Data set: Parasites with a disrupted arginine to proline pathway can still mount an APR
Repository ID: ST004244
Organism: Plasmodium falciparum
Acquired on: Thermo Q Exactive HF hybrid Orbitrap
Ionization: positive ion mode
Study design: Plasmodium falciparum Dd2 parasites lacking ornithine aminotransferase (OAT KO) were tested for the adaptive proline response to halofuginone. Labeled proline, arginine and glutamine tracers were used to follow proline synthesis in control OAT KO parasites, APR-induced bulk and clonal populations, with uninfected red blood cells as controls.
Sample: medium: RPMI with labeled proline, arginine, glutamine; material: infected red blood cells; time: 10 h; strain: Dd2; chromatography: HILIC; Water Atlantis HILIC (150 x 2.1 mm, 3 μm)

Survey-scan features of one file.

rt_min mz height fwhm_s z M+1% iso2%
7.10 196.170 3.2e6 2 - - -
7.11 216.085 9.3e5 2 - - -
7.11 196.170 3.3e6 1 1 1 -
7.12 100.076 2.8e6 4 - - -
7.12 184.073 1.6e6 3 - - -
7.13 141.000 5.9e5 2 - - -
7.13 196.170 3.2e6 2 - - -
7.13 132.102 1.8e6 1 - - -
7.13 678.469 8.6e5 5 1 38 9
7.13 187.225 6.9e5 2 - - -
7.14 184.073 1.5e6 3 1 6 -
7.14 199.189 5.0e5 2 - - -
7.15 124.087 1.1e6 2 - - -
7.15 132.102 4.2e6 1 - - -
7.15 785.651 2.5e6 4 1 47 -
7.16 787.667 3.2e6 4 1 48 12
7.16 676.453 5.4e5 5 1 41 -
7.16 141.000 6.0e5 3 - - -
7.16 158.027 1.6e6 5 - - -
7.17 86.096 1.4e6 4 1 5 -
7.17 124.087 1.0e6 3 - - -
7.17 100.076 2.7e6 2 - - -
7.18 74.096 1.7e6 8 - - -
7.19 231.116 6.4e5 20 - - -
7.19 141.000 6.1e5 2 - - -
7.20 196.170 3.2e6 3 - - -
7.20 759.636 8.2e5 5 1 48 12
7.20 187.225 8.4e5 5 - - -
7.20 279.093 6.8e5 22 1 22 3
7.20 74.096 2.7e6 2 - - -
7.21 196.170 3.3e6 1 - - -
7.22 74.096 3.4e6 2 - - -
7.22 733.621 8.7e5 4 1 42 11
7.22 757.620 6.1e5 4 1 58 -
7.22 100.076 2.8e6 1 - - -
7.22 124.087 1.0e6 2 - - -
7.22 130.159 5.2e5 4 - - -
7.23 216.085 9.5e5 2 - - -
7.23 141.000 5.2e5 3 - - -
7.23 144.982 4.4e5 4 - - -
7.23 146.165 1.1e6 5 1 8 -
7.24 74.096 3.5e6 4 1 5 -
7.24 196.170 3.4e6 2 - - -
7.24 279.093 7.3e5 11 - - -
7.24 100.076 2.9e6 3 - - -
7.24 650.438 2.3e6 5 1 36 8
7.24 130.159 5.0e5 2 - - -
7.24 150.058 4.3e5 4 - - -
7.24 194.154 4.1e5 31 - - -
7.25 158.027 1.6e6 7 - - -
7.25 216.085 9.5e5 3 - - -
7.26 124.087 9.1e5 6 - - -
7.27 100.076 2.6e6 2 - - -
7.27 163.133 4.0e5 20 - - -
7.27 731.605 3.7e6 5 1 49 9
7.27 187.225 9.2e5 2 - - -
7.27 318.167 5.2e5 22 1 17 -
7.27 753.586 4.6e5 5 - - -
7.28 705.589 1.9e6 3 1 43 -
7.28 74.096 2.7e6 2 - - -
7.28 132.102 2.4e6 2 - - -
7.28 199.189 6.5e5 2 1 5 -
7.29 729.589 1.5e6 4 1 42 -
7.29 187.225 8.2e5 1 - - -
7.29 141.000 5.3e5 2 - - -
7.29 86.096 9.9e5 4 1 7 -
7.30 132.102 2.5e6 3 1 6 -
7.30 74.096 2.1e6 5 - - -
7.30 216.085 8.7e5 1 - - -
7.30 199.189 5.8e5 2 - - -
7.31 78.173 5.0e5 1 - - -
7.32 717.589 7.8e5 4 1 41 -
7.32 216.085 1.1e6 2 - - -
7.32 141.000 5.9e5 2 - - -
7.34 184.073 2.1e6 2 1 7 -
7.35 78.174 1.4e6 2 - - -
7.35 78.174 8.8e5 1 - - -
7.35 78.285 6.2e5 2 - - -
7.35 130.159 4.2e5 6 - - -
7.35 701.558 2.8e6 4 1 45 -
7.35 100.076 2.7e6 2 - - -
7.35 187.225 8.1e5 4 - - -
7.35 636.422 6.7e5 3 1 36 9
7.35 726.057 6.3e5 3 1 18 -
7.35 78.173 1.3e6 3 - - -
7.37 78.174 4.4e5 2 - - -
7.37 86.096 7.4e5 2 - - -
7.38 196.170 3.0e6 4 - - -
7.38 124.087 6.9e5 2 - - -
7.38 689.558 1.2e6 3 1 39 10
7.38 104.107 7.2e5 2 1 6 -
7.38 141.000 5.4e5 1 - - -
7.39 74.096 1.6e6 3 - - -
7.39 216.085 9.7e5 6 - - -
7.39 146.165 9.6e5 3 - - -
7.39 118.065 5.0e5 2 - - -
7.39 158.964 3.5e6 1 - - -
7.39 100.076 2.8e6 5 - - -
7.39 199.189 5.4e5 6 - - -
7.40 675.542 6.4e5 3 1 44 -
7.40 247.144 4.1e5 3 1 16 -
7.40 228.955 6.7e5 1 - - -
7.41 793.543 1.1e6 4 1 44 10
7.41 723.540 6.7e5 5 1 50 -
7.41 236.164 1.7e6 2 1 16 -
7.41 711.540 8.8e5 2 1 40 9
7.41 269.125 4.9e5 3 - - -
7.43 697.524 1.1e6 3 1 53 -
7.43 228.955 3.9e6 2 - - -
7.45 158.969 4.4e5 2 - - -
7.45 430.895 5.3e5 3 - - -
7.45 430.930 5.1e5 3 - - -
7.45 362.937 4.1e5 5 - - -
7.45 90.731 4.1e5 7 - - -
7.46 567.891 2.9e6 7 1 40 -
7.46 158.960 6.5e5 4 - - -
7.46 362.912 6.0e5 8 - - -
7.46 158.967 5.9e5 6 - - -
7.46 636.879 8.0e5 6 - - -
7.46 669.370 6.6e5 5 - - -
7.46 185.115 5.8e5 21 - - -
7.47 771.351 1.3e6 6 - - -
7.47 703.363 9.4e5 6 - - -
7.47 160.968 7.7e5 8 - - -
7.47 295.942 1.3e6 8 - - -
7.48 218.151 5.0e5 7 - - -
7.48 304.058 4.4e5 6 - - -
7.48 226.960 1.2e6 7 - - -
7.48 669.871 4.1e5 4 - - -
7.49 737.358 1.3e6 5 2 55 -
7.49 107.727 6.7e5 7 - - -
7.49 226.941 6.7e5 5 - - -
7.49 70.540 6.6e5 7 - - -
7.49 90.730 6.4e5 7 - - -
7.49 296.942 5.7e5 6 - - -
7.49 85.648 4.7e5 6 - - -
7.49 226.931 4.6e5 6 - - -
7.49 70.541 4.4e5 6 - - -
7.49 226.944 3.3e6 6 - - -
7.49 132.003 6.9e5 8 - - -
7.49 78.094 5.6e5 6 - - -
7.49 226.935 5.1e5 2 - - -
7.49 107.728 5.1e5 7 - - -
7.49 668.869 2.4e6 6 - - -
7.49 226.972 5.7e5 5 - - -
7.50 226.963 6.8e5 5 - - -
7.51 226.945 3.2e6 5 - - -
7.51 226.962 7.4e5 7 - - -
7.52 158.960 6.3e5 6 - - -
7.56 420.884 5.8e5 2 - - -
7.56 218.919 5.8e5 2 - - -
7.56 102.128 5.6e5 10 - - -
7.56 352.897 5.2e5 2 - - -
7.56 100.076 2.2e6 4 - - -
7.57 216.923 1.5e6 4 - - -
7.57 226.945 1.5e6 3 - - -
7.57 146.165 7.6e5 7 - - -
7.58 74.096 1.4e6 3 - - -
7.58 170.100 1.2e6 1 - - -
7.59 126.137 2.0e6 1 - - -
7.59 142.948 6.3e5 1 - - -
7.60 158.027 1.8e6 3 - - -
7.60 118.065 5.6e5 5 - - -
7.60 198.185 3.5e6 6 - - -
7.60 196.170 2.5e6 3 - - -
7.61 232.917 1.8e6 1 - - -
7.61 226.946 9.5e5 2 - - -
7.61 162.050 4.1e5 4 - - -
7.61 164.930 4.0e6 1 - - -
7.61 118.123 7.8e5 8 1 9 -
7.61 118.086 5.1e5 2 1 12 -
7.61 442.049 4.0e5 4 - - -
7.62 80.131 3.4e6 3 1 4 -
7.63 306.075 3.2e6 4 1 7 -
7.63 196.170 2.5e6 1 - - -
7.63 186.912 2.1e6 1 - - -
7.63 124.938 8.3e5 1 - - -
7.63 238.087 6.2e5 3 1 9 -
7.63 198.185 3.7e6 2 - - -
7.63 80.131 3.3e6 3 1 4 -
7.63 436.879 3.2e6 7 - - -
7.63 74.096 1.9e6 3 - - -
7.63 504.867 1.7e6 6 1 8 -
7.63 526.849 1.6e6 5 1 9 4
7.63 458.861 1.5e6 7 - - -
7.63 594.836 1.4e6 3 - - -
7.63 662.823 8.8e5 3 1 13 -
7.63 730.810 7.2e5 3 1 11 -
7.63 124.087 7.1e5 7 - - -
7.64 100.076 2.6e6 5 - - -
7.64 141.000 6.3e5 8 - - -
7.65 74.096 2.0e6 1 - - -
7.65 374.857 3.7e6 7 1 2 2
7.65 442.845 2.7e6 6 1 3 -
7.65 186.912 2.3e6 2 - - -
7.65 368.891 2.3e6 8 1 4 -
7.65 390.873 2.1e6 7 1 4 3
7.65 278.922 1.1e6 9 - - -
7.65 578.820 9.4e5 6 - - -
7.65 572.854 5.1e5 4 1 11 -
7.65 420.863 4.0e5 7 - - -
7.65 222.149 3.4e6 3 1 12 -
7.65 306.870 2.5e6 6 - - -
7.65 510.833 1.4e6 6 1 7 5
7.65 646.807 6.2e5 6 1 7 -
7.66 516.799 7.6e5 6 - - -
7.66 194.115 7.2e5 3 - - -
7.66 352.876 3.1e6 7 - - -
7.66 100.076 2.7e6 2 - - -
7.66 124.938 1.5e6 2 - - -
7.66 494.817 6.7e5 6 - - -
7.66 584.786 6.1e5 6 - - -
7.66 244.896 5.9e5 6 - - -
7.67 404.847 1.9e6 5 - - -
7.67 524.806 4.4e5 5 - - -
7.67 158.027 1.9e6 3 - - -
7.67 216.085 1.2e6 12 - - -
7.68 382.865 2.7e6 5 - - -
7.68 124.938 1.5e6 4 - - -
7.68 426.829 1.3e6 5 - - -
7.68 330.894 5.1e5 7 - - -
7.68 448.811 5.1e5 6 - - -
7.68 502.824 5.0e5 5 - - -
7.68 546.788 4.2e5 5 - - -
7.68 100.076 2.8e6 3 - - -
7.69 124.087 7.8e5 2 - - -
7.69 240.925 4.3e5 7 - - -
7.70 124.938 1.3e6 1 - - -
7.70 158.027 1.7e6 3 - - -
7.70 194.115 9.2e5 6 1 9 -
7.71 198.185 4.1e6 5 - - -
7.71 130.159 5.5e5 17 1 12 -
7.71 152.048 5.4e5 1 - - -
7.72 108.084 3.9e6 1 - - -
7.73 118.065 6.2e5 9 - - -
7.73 74.096 2.2e6 7 - - -
7.73 106.086 6.8e5 5 1 5 -
7.73 148.034 5.3e5 2 - - -
7.74 196.170 3.1e6 13 - - -
7.74 90.073 1.9e6 3 - - -
7.74 152.048 1.5e6 3 - - -
7.74 288.022 1.4e6 3 - - -
7.74 284.009 7.3e5 3 - - -
7.75 612.324 6.5e5 3 1 29 -
7.75 104.071 3.4e6 3 1 4 2
7.75 91.057 2.1e6 2 - - -
7.75 87.044 1.0e6 3 - - -
7.75 148.034 9.4e5 2 1 6 -
7.75 86.060 8.9e5 3 1 6 -
7.75 544.337 8.9e5 3 1 25 5
7.75 144.982 6.6e5 11 - - -
7.76 198.185 4.2e6 3 - - -
7.76 158.027 1.4e6 1 - - -
7.76 522.355 5.3e5 3 1 41 7
7.76 174.938 4.9e5 1 - - -
7.78 446.887 9.8e5 3 1 9 9
7.78 452.853 4.3e5 2 - - -
7.78 384.865 5.5e5 2 - - -
7.79 316.878 1.5e6 3 1 3 8
7.79 378.900 1.4e6 4 1 7 7
7.79 338.860 8.9e5 3 - - -
7.79 270.873 7.6e5 3 - - -
7.79 514.875 4.4e5 3 - - -
7.79 248.891 2.4e6 8 - - -
7.79 174.938 1.8e6 9 - - -
7.79 158.027 1.7e6 3 - - -
7.79 310.912 1.1e6 8 1 5 7
7.79 278.880 7.1e5 3 - - -
7.79 300.862 6.4e5 3 - - -
7.79 198.876 5.6e5 1 - - -
7.79 287.010 5.0e5 3 - - -
7.79 104.071 4.9e5 1 - - -
7.80 197.041 1.8e6 3 - - -
7.80 219.023 9.2e5 3 - - -
7.80 192.024 5.5e5 3 - - -
7.80 182.902 4.8e5 8 - - -
7.80 354.834 5.6e5 7 - - -
7.81 106.951 2.3e6 4 - - -
7.81 135.067 1.2e6 3 - - -
7.81 158.922 3.3e6 9 - - -
7.81 148.060 1.8e6 4 1 5 -
7.81 213.015 1.8e6 3 - - -
7.81 332.852 1.2e6 7 - - -
7.81 234.997 1.2e6 3 - - -
7.81 462.861 9.7e5 7 1 9 16
7.81 302.984 7.2e5 3 - - -
7.81 318.958 7.1e5 3 - - -
7.81 400.839 4.6e5 7 - - -
7.81 286.847 4.5e5 7 - - -
7.81 264.865 1.7e6 7 - - -
7.81 326.886 1.6e6 6 1 6 14
7.81 207.998 5.4e5 3 1 10 7
7.81 88.058 4.7e5 3 - - -
7.82 342.860 1.5e6 5 - - -
7.82 250.971 9.4e5 3 - - -
7.82 158.027 9.2e5 1 - - -
7.82 192.910 6.5e5 5 - - -
7.82 546.823 4.9e5 5 - - -
7.82 212.852 2.8e6 3 - - -
7.82 174.896 2.4e6 2 - - -
7.82 290.847 1.6e6 3 1 5 -
7.82 410.847 1.6e6 5 1 7 22
7.82 394.873 1.6e6 7 - - -
7.82 478.835 1.1e6 6 - - -
7.82 348.826 9.8e5 5 - - -
7.82 280.839 9.4e5 5 - - -
7.82 494.809 9.3e5 4 - - -
7.82 198.876 8.9e5 5 - - -
7.82 228.989 8.0e5 3 - - -
7.82 214.850 6.4e5 4 - - -
7.82 562.796 4.9e5 4 - - -
7.82 364.800 4.3e5 4 - - -
7.83 426.821 9.0e5 4 - - -
7.83 158.027 1.7e6 4 - - -
7.83 252.045 1.2e6 6 1 11 5
7.84 90.977 3.0e6 1 - - -
7.84 206.886 2.5e6 4 1 3 21
7.84 174.896 2.5e6 1 - - -
7.84 276.871 1.5e6 4 1 3 8
7.84 358.834 7.1e5 4 1 6 -
7.84 292.845 5.0e5 3 - - -
7.84 416.813 4.9e5 6 - - -
7.84 510.783 4.6e5 3 1 11 -
7.84 176.894 4.1e5 5 - - -
7.84 106.951 2.1e6 4 - - -
7.84 104.107 3.3e6 1 - - -
7.84 158.964 9.2e5 1 - - -
7.84 112.896 6.1e5 1 - - -
7.85 100.076 2.6e6 1 - - -
7.85 198.185 3.9e6 1 - - -
7.86 188.068 7.7e5 1 - - -
7.87 199.189 4.1e5 3 - - -
7.88 123.055 6.9e5 1 - - -
7.88 226.951 3.7e6 2 - - -
7.88 196.170 2.8e6 3 - - -
7.88 150.112 2.3e6 2 - - -
7.88 532.337 1.4e6 4 1 29 -
7.88 187.225 1.1e6 1 - - -
7.88 124.087 7.6e5 11 - - -
7.88 616.297 4.3e5 4 1 33 -
7.88 188.068 1.6e6 3 1 7 9
7.89 187.225 9.2e5 2 - - -
7.89 150.112 2.5e6 2 1 7 -
7.89 172.094 1.2e6 4 1 7 -
7.90 226.951 3.8e6 2 - - -
7.90 255.097 2.3e6 4 1 12 -
7.90 158.964 1.3e6 4 - - -
7.90 158.027 1.7e6 2 - - -
7.90 124.087 7.5e5 2 - - -
7.91 123.055 1.1e6 4 1 9 -
7.91 144.982 5.9e5 1 - - -
7.91 216.085 1.2e6 10 - - -
7.91 141.000 6.5e5 2 - - -
7.92 180.904 3.6e6 2 - - -
7.92 164.930 3.2e6 5 - - -
7.92 118.065 6.7e5 10 - - -
7.93 122.925 3.0e6 2 - - -
7.93 226.951 3.6e6 1 - - -
7.93 187.225 1.1e6 3 - - -
7.93 153.077 6.4e5 2 - - -
7.95 100.076 3.3e6 2 1 6 -
7.95 196.170 3.2e6 5 - - -
7.95 124.087 7.6e5 3 - - -
7.96 141.000 7.2e5 2 1 7 -
7.96 158.027 2.0e6 2 - - -
7.96 216.085 1.3e6 12 - - -
7.96 153.077 5.6e5 8 - - -
7.97 242.925 2.6e6 2 - - -
7.97 158.964 1.0e6 1 - - -
7.97 100.076 3.1e6 2 - - -
7.98 174.938 4.8e5 2 - - -
7.98 90.977 2.8e6 3 - - -
7.98 124.087 8.2e5 2 1 9 -
7.99 348.070 3.4e6 7 1 11 -
7.99 370.052 1.2e6 6 1 11 -
7.99 130.159 6.2e5 15 - - -
7.99 100.076 3.2e6 4 - - -
7.99 392.034 4.8e5 6 1 16 -
8.01 118.065 7.1e5 6 1 10 -
8.01 141.000 6.5e5 4 - - -
8.02 124.087 8.3e5 2 - - -
8.02 74.096 2.3e6 4 - - -
8.02 187.225 1.2e6 11 - - -
8.02 210.089 4.4e5 3 - - -
8.03 158.027 1.8e6 4 1 7 -
8.03 90.977 2.1e6 2 - - -
8.04 144.982 6.3e5 11 - - -
8.05 90.091 5.1e5 3 - - -
8.06 120.102 1.6e6 4 1 5 -
8.07 90.977 1.6e6 2 - - -
8.07 419.044 4.8e5 3 - - -
8.08 100.076 3.3e6 6 - - -
8.08 284.073 1.8e6 6 - - -
8.08 575.098 1.1e6 2 1 20 25
8.08 367.030 8.6e5 6 - - -
8.08 559.124 2.5e6 2 1 21 11
8.08 351.057 2.0e6 6 - - -
8.09 132.066 1.2e6 4 - - -
8.09 403.028 4.8e5 6 - - -
8.10 262.084 9.5e5 5 - - -
